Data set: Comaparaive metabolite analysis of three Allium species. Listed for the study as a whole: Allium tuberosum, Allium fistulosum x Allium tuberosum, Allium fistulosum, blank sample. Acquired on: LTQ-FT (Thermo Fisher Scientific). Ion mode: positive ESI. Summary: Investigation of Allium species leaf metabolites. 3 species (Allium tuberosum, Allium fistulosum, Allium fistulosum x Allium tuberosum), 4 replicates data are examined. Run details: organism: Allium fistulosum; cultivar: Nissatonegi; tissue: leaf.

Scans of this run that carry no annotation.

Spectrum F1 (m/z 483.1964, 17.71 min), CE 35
285.2022		466
303.1396		1000
320.1117		151
321.1193		407
330.2361		293
362.1727		572
421.1759		92
441.9825		117
465.0670		339
468.9434		128

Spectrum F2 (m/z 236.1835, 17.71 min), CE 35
86.0786		676
151.1441		89
166.1099		1000
221.1190		27

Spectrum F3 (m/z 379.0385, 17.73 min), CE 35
310.0062		314
310.9744		1000

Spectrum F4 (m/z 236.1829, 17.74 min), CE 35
86.0905		613
87.1036		341
151.1238		100
166.0994		1000
221.1589		34

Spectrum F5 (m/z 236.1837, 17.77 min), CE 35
86.1228		641
151.0193		91
166.1118		1000
221.0804		40

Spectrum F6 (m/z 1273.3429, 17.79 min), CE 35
660.8398		1000
817.6698		451

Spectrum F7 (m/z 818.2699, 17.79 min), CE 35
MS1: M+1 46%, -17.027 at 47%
378.9796		197
572.5347		132
665.7908		96
680.0651		359
722.8230		97
736.5521		526
744.4457		113
777.8109		245
786.6249		1000
801.2072		168

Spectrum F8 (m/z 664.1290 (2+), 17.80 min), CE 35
287.0836		539
463.0318		1000
464.0460		193
583.0115		325
649.0229		183
702.9499		269
841.0133		221
864.9238		501
1002.9333		313
1165.0143		311

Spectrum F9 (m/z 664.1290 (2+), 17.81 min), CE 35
287.1491		694
463.0724		1000
495.2683		168
501.8865		166
576.0349		393
703.0628		257
841.0689		280
865.0540		291
1003.0190		271
1165.0718		259

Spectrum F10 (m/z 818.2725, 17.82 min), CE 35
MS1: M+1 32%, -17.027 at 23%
379.0942		378
679.7599		666
680.4781		395
736.3293		514
736.9390		447
744.5714		354
778.1077		757
786.3204		1000
786.9612		477
800.8049		302

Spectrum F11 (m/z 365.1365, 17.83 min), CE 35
235.1396		1000
321.0939		163
328.3341		97
346.3654		369
347.1255		537
348.9172		122
349.8138		234
350.8543		415
355.9268		79
356.6891		106

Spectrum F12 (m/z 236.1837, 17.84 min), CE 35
151.0545		70
166.1041		1000
221.1673		23

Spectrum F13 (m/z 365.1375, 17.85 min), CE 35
235.1664		1000
251.9632		108
319.0002		120
320.8789		150
323.2971		107
329.2255		102
347.2998		328
349.3440		140
350.0650		212
350.9013		580

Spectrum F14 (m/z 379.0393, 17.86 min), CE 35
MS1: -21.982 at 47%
310.0319		417
310.9543		1000

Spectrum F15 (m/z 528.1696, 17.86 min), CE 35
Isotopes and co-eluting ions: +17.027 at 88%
190.2021		56
320.1356		116
330.0396		327
348.0657		473
365.9705		1000
380.1542		297
509.5203		70
510.2696		147
512.9002		93
519.5068		52

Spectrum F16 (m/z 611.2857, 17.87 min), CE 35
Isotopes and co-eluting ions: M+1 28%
195.1339		121
397.2700		416
398.2964		916
399.2349		227
437.1691		103
448.1993		396
449.2269		1000
450.2336		199
578.2684		287
579.2845		108

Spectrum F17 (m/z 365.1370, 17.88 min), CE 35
235.1553		981
324.1853		178
328.1381		284
329.2928		151
346.2600		521
347.2720		980
348.7303		172
349.8876		603
350.9631		1000
356.3521		216

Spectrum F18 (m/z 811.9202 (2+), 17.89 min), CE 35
666.6037		113
680.2703		503
681.0214		218
722.8325		141
736.8006		1000
737.5540		419
788.5786		243
793.7409		88
802.3073		84
1165.5343		204

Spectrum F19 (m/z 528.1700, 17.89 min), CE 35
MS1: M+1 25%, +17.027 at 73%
197.1440		63
301.9418		55
320.1498		104
330.1211		355
348.0706		718
366.0235		1000
380.1336		389
509.8616		229
510.6517		109
512.8105		68

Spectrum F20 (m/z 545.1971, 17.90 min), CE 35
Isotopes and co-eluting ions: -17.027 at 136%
330.1389		186
348.0062		228
365.9898		880
491.7136		31
527.8068		1000

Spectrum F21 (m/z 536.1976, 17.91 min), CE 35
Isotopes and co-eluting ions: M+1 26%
163.1205		56
177.0395		409
195.0641		659
288.8910		90
324.9412		1000
339.0241		139
342.0915		92
355.7641		74
356.6743		164
518.0733		53

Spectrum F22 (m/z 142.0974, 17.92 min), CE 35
97.9692		1000
114.0350		82

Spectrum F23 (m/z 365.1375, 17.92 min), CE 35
191.1503		21
235.1219		1000
291.0024		20
318.9176		22
328.2527		45
346.4008		112
347.1748		379
349.9273		31
350.9214		31
356.3366		117

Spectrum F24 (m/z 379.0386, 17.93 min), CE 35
277.0946		29
310.0384		358
310.9777		1000
313.0280		27

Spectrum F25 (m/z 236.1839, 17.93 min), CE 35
151.1500		78
166.1154		1000
221.1259		40

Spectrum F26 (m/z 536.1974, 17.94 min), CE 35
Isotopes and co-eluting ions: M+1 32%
163.0297		58
177.0439		370
195.0757		580
270.9352		50
288.7552		61
324.9307		1000
338.9505		129
342.0409		97
500.9877		25
518.4628		33

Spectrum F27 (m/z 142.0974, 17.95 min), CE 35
98.0918		1000
113.9609		75

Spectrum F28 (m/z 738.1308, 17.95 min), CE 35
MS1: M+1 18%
276.1021		104
287.2744		44
308.0510		48
378.0302		1000
493.8069		69
525.6594		50
543.7205		91
571.8939		77
711.4755		56
723.1127		102

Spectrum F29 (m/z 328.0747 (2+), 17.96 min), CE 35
133.1308		1000
177.1159		470
221.1311		201
231.1709		435
246.9308		213
283.4324		310
284.1678		746
310.0736		353
318.7701		195
321.4712		208

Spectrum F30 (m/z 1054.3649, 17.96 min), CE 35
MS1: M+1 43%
1026.8667		1000

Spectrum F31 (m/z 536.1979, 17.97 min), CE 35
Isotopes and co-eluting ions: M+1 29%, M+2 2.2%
163.1908		55
177.0270		433
195.0642		660
271.0713		57
289.0519		69
325.1103		1000
338.3602		56
339.1116		126
342.1288		123
355.3793		25

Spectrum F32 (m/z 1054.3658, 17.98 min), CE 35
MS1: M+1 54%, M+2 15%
1036.4131		1000

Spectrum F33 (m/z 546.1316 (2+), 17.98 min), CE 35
177.0413		119
351.9510		1000
379.0278		174
448.8883		543
572.1905		163
572.9146		443
703.0866		105
720.6445		110
765.8987		121
766.8030		484

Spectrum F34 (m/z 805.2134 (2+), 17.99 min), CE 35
352.1613		292
449.1116		281
513.9644		1000
545.9882		257
573.1798		292
610.9451		716
702.9579		231
707.7966		270
766.8194		211
1090.4470		284

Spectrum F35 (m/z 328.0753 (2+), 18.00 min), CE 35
133.1499		1000
177.1702		395
196.2669		196
231.1378		403
239.1483		315
271.3091		365
282.1565		304
283.7020		659
286.9514		201
345.9327		229

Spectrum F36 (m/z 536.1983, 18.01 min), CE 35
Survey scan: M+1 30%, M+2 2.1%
163.0057		74
177.1877		335
195.0482		535
270.9705		53
288.8711		62
324.9301		1000
338.3997		33
339.0510		109
342.1585		76
518.4202		50

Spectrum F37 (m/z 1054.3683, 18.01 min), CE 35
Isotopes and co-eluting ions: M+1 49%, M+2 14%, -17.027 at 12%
338.6080		1000
679.2239		286
808.4231		719

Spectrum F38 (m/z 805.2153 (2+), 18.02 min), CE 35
352.0884		496
379.1659		486
514.1017		689
545.9887		1000
572.8751		927
610.8333		988
707.8155		996
730.2716		499
766.6117		723
896.7935		787

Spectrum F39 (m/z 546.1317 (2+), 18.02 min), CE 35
177.0508		128
352.0723		1000
379.0768		241
448.9343		622
572.2336		152
572.9625		532
703.0650		155
721.0562		124
766.0413		193
766.7856		801

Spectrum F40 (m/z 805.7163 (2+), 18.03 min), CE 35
352.0695		335
513.9665		1000
545.8887		676
572.9466		334
610.9088		475
702.9374		453
707.9068		794
766.7446		345
897.0229		523
1090.1030		352

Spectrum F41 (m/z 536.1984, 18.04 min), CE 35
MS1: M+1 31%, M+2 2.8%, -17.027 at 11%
163.0957		83
177.1788		326
195.1173		682
288.8519		75
325.1005		1000
339.0333		96
342.0397		101
356.1385		146
356.9583		76
518.3609		118

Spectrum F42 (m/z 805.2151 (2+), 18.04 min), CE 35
351.6237		497
448.7024		390
513.5641		865
545.4883		755
571.9764		392
610.6293		1000
702.0287		468
707.3715		939
765.8881		582
1089.3849		484

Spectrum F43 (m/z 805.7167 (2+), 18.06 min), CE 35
352.0368		516
513.9923		799
545.7545		948
572.9026		407
611.0590		600
702.9986		737
707.6546		638
766.8070		573
896.6424		1000
1090.5078		523

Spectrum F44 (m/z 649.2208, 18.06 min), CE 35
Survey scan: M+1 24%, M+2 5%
271.1820		58
288.9489		89
325.0011		1000
378.7975		54
473.1841		66
486.1832		260
486.9548		300
560.3597		348
561.1924		80
630.1137		48

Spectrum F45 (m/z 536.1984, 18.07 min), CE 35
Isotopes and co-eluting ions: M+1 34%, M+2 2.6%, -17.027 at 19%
176.9655		345
195.1405		897
271.0449		270
324.6899		1000
325.3010		424
394.1237		273
500.8222		249
517.8724		322
518.6657		258
527.1898		271

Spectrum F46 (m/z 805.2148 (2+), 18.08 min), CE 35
351.8526		472
514.0210		294
545.5668		1000
572.0037		237
610.6293		512
703.1169		318
707.5125		387
765.8629		547
766.8209		240
896.8265		244

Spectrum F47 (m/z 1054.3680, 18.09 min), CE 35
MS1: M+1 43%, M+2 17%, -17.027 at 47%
1005.9595		1000

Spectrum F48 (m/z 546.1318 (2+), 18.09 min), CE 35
177.0757		142
352.0607		935
378.9559		216
448.9800		512
572.1003		75
572.9420		524
703.0228		133
720.9061		161
766.6415		1000
914.6167		91

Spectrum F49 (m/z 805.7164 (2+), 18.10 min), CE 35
352.0040		309
448.9625		281
513.9818		923
546.0768		1000
572.8822		426
610.7439		560
702.7869		573
707.7694		782
766.6313		543
896.8555		581

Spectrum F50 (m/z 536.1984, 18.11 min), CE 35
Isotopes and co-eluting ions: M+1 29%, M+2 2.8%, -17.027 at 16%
177.1269		761
195.0911		798
325.1636		1000
341.9311		637
374.0682		623
440.0292		738
448.5064		485
518.5024		902
519.8448		731
527.2382		632

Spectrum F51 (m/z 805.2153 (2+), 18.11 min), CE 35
379.0891		572
513.9825		798
545.7928		712
572.8331		845
610.9233		804
703.1193		904
707.8190		1000
766.9067		643
896.2883		858
897.0454		509

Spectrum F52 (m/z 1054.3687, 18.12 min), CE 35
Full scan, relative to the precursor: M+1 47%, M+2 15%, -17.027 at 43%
1036.7166		1000

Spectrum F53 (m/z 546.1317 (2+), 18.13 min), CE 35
177.0355		127
351.9489		949
379.1710		207
448.9963		464
572.3637		174
573.0604		406
703.0330		201
720.9042		176
765.8634		118
766.6873		1000

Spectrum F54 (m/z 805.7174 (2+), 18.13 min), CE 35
448.9207		327
514.0990		938
545.7798		654
573.0073		378
610.9045		691
674.4210		316
702.9846		1000
707.7659		684
766.7283		804
896.6738		847

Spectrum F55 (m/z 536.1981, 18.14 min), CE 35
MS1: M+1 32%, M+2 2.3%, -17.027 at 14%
173.1281		176
177.1911		292
195.0211		507
271.0679		90
281.1675		135
288.7918		89
324.9924		1000
356.1675		108
518.0400		527
518.9916		76

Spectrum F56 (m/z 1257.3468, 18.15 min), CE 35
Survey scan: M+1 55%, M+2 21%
1001.5690		1000

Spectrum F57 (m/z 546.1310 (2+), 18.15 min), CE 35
177.1593		110
271.0420		95
351.9785		1000
379.1003		237
448.8344		519
572.7810		572
703.1069		134
720.9254		159
766.1142		318
766.7892		834

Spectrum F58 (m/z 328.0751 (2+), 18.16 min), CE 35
234.3572		175
251.2559		188
269.2152		211
283.1140		214
284.1166		1000
286.8098		181
309.1708		360
310.0102		238
311.0029		299
312.0411		221

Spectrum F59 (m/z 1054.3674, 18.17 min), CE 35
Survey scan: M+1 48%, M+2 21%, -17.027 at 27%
584.1960		1000
811.4332		381
864.3625		135
973.1985		861

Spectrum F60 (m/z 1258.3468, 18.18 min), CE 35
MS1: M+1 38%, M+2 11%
463.1664		1000
625.2138		49
770.3508		319
770.9565		257
786.2240		25
933.0620		182
1094.2015		140
1094.8778		51

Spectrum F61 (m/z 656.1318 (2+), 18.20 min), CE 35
287.1641		529
463.0665		1000
567.7986		304
574.5118		344
575.1880		200
678.1145		276
841.0651		230
849.1406		376
986.9412		250
1149.2056		286

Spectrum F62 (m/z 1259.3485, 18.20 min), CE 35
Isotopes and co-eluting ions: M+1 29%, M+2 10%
463.4371		822
772.4390		535
861.4998		1000
933.8860		481
949.5958		823
1165.0234		473

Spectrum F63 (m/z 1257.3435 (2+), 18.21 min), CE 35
1077.6191		1000

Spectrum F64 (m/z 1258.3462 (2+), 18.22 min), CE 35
463.1008		1000
770.7985		234
970.2638		71
1093.7048		147
1094.5269		43
1095.1896		130
1709.2571		343
1990.5087		43

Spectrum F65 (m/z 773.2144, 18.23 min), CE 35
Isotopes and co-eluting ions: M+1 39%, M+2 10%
287.0360		717
329.0635		33
353.1888		22
431.2367		30
449.1495		1000
491.1237		56
593.2209		129
597.2265		68
610.3876		66
610.9911		597

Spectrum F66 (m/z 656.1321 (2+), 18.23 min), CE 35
287.0628		667
463.1106		1000
493.5931		242
567.8912		369
574.4222		246
575.0733		315
677.9960		494
841.0351		213
849.0168		501
1149.0999		346

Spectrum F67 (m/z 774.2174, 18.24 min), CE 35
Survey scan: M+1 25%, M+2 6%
287.1285		756
288.0951		377
449.1711		1000
450.0676		648
593.1714		230
594.1854		603
598.2502		174
611.0349		817
612.0604		901
698.8411		95

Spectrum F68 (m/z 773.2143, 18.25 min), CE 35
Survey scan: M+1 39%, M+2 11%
287.1312		592
431.1707		44
449.1147		1000
473.1931		23
491.0760		129
593.0846		231
597.1126		79
610.4533		67
611.1121		852
683.1556		28

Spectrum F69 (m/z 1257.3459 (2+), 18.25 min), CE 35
978.0332		1000

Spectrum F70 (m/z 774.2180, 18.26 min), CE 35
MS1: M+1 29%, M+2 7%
287.0684		763
288.1310		149
449.0828		1000
450.0809		314
491.1080		58
593.1411		124
594.1888		36
610.4022		82
611.0165		657
612.0204		324

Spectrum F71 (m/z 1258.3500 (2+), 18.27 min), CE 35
463.0936		1000
624.8481		112
770.6574		859
932.9017		155
1094.8094		64

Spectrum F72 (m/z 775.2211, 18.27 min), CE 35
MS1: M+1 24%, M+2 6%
286.9882		509
288.2209		447
450.2885		198
451.1459		610
516.2009		136
595.1456		174
610.8544		217
613.0594		1000
749.7066		155
757.0744		176

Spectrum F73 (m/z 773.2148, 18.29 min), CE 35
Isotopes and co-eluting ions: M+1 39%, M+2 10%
287.1125		665
329.2100		40
431.1618		44
449.0377		1000
491.0873		73
575.1447		28
593.0909		201
610.8798		727
755.0831		25

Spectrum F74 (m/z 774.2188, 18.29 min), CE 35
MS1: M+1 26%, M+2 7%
287.0480		806
288.0894		146
431.0988		39
449.0365		901
450.0366		308
491.1146		46
593.0279		152
594.1901		55
610.9737		1000
611.9541		318

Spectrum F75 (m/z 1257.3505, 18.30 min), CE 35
1034.2744		1000
1239.2009		783

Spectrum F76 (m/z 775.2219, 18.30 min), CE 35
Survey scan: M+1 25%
287.0815		159
288.1348		234
449.1465		370
450.1494		492
451.1063		562
493.0677		207
545.1838		146
595.0444		620
613.1113		1000
637.0909		245

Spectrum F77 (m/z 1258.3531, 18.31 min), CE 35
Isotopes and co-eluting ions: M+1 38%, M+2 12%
1078.6605		1000

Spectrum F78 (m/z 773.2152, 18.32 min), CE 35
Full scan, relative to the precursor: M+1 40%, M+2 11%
287.1699		694
353.1411		37
412.9899		44
431.3315		44
449.0700		1000
491.1246		165
545.0776		70
593.1890		209
597.1289		108
610.9672		878

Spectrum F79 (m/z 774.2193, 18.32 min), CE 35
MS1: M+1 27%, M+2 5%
287.0905		710
288.0568		61
431.2064		51
449.0519		1000
450.1335		101
491.0128		77
593.0807		155
597.2184		36
610.9119		902
612.0748		209

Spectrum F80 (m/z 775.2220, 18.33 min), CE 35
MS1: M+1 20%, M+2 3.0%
287.1736		431
289.0654		81
449.2457		230
450.2499		545
451.0779		687
610.9943		309
611.9131		86
612.8962		1000
705.4030		112
709.6151		113

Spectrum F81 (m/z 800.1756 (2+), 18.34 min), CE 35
287.1023		274
378.1909		91
448.9988		531
575.6848		85
610.6732		274
772.8660		870
826.0170		886
827.0560		1000
1273.6813		264
1274.7850		118

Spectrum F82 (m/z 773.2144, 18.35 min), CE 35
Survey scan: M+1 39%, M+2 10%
287.0511		831
329.1150		38
449.1590		1000
491.2385		58
545.1032		25
593.1672		82
596.9922		44
610.9104		708

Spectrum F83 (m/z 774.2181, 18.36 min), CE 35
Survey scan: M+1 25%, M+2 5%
287.0829		523
288.0105		146
449.0391		716
450.0604		159
491.0864		140
593.1185		125
597.1774		101
610.8777		1000
611.9987		306
742.1320		42

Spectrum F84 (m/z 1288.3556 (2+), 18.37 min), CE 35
964.2096		1000

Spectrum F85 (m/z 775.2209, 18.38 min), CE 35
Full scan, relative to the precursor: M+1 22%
287.1007		296
288.1884		257
289.1083		343
449.2039		683
450.1718		671
451.2334		1000
612.1245		443
613.0644		666
629.1960		272
756.7307		234

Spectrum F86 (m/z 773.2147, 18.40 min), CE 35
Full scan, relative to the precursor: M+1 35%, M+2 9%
287.1238		699
329.1198		42
431.1754		40
449.0958		1000
491.0386		37
593.0590		79
597.0042		59
610.9294		722

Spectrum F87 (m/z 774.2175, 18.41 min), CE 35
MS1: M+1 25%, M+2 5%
287.1736		717
288.1344		902
431.4193		169
449.1552		864
450.1442		796
491.2564		174
593.2538		170
594.0047		167
611.0899		452
612.0396		1000

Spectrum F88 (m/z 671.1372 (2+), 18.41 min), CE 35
287.1420		708
339.0046		210
463.0345		1000
589.3948		358
590.0385		200
839.7723		286
840.9937		330
879.1548		364
1017.0566		377
1179.0153		231

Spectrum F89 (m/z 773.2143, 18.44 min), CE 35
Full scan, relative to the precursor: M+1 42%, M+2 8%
287.1023		1000
329.1283		146
431.3080		60
449.0412		889
515.0310		63
544.8144		79
574.9604		61
593.1540		71
611.0519		688
743.3596		159

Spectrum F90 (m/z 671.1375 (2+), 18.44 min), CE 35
287.0873		748
463.0765		1000
501.8517		293
589.7248		406
839.8551		281
840.9569		303
879.0718		285
1002.8489		196
1017.0192		365
1179.0624		300

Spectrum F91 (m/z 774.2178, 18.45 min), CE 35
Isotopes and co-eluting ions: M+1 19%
287.2492		907
288.1180		386
432.1865		186
449.2311		612
450.2082		982
594.2300		258
597.4509		202
612.0173		1000
756.2310		275
762.5602		215

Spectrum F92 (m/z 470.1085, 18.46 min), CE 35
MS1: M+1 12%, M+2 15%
211.0871		38
251.1593		509
340.9048		404
380.0642		1000
395.0553		45

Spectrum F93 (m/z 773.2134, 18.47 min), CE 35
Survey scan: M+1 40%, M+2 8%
287.1052		464
299.0318		61
329.1902		77
449.0544		1000
593.2324		169
596.8943		111
604.1574		85
611.0324		951
629.4547		101
715.5361		99

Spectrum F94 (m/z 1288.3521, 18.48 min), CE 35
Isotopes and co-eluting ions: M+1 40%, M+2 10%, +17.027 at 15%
1270.6782		1000

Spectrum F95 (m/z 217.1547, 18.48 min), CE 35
71.1754		21
88.1752		354
171.1261		84
200.1031		1000

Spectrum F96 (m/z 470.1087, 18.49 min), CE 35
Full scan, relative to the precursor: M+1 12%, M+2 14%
211.0135		37
251.0442		511
340.8378		406
380.0512		1000
395.1103		29
396.1203		21
451.9087		26

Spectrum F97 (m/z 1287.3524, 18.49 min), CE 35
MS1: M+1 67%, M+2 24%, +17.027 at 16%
1198.5671		1000

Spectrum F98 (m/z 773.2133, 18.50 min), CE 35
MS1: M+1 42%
287.0168		916
382.8262		130
449.1056		860
526.9655		141
589.2912		135
593.5284		268
610.9991		1000
741.9684		263
755.2690		448
765.3433		142

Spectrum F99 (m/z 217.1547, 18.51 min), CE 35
71.1735		21
88.1839		303
171.1399		89
200.1008		1000

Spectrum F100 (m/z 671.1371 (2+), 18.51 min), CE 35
287.0274		379
463.0504		1000
502.9442		133
582.8790		129
589.8159		348
717.1215		254
841.0867		151
879.0432		320
1016.9345		193
1178.9651		211
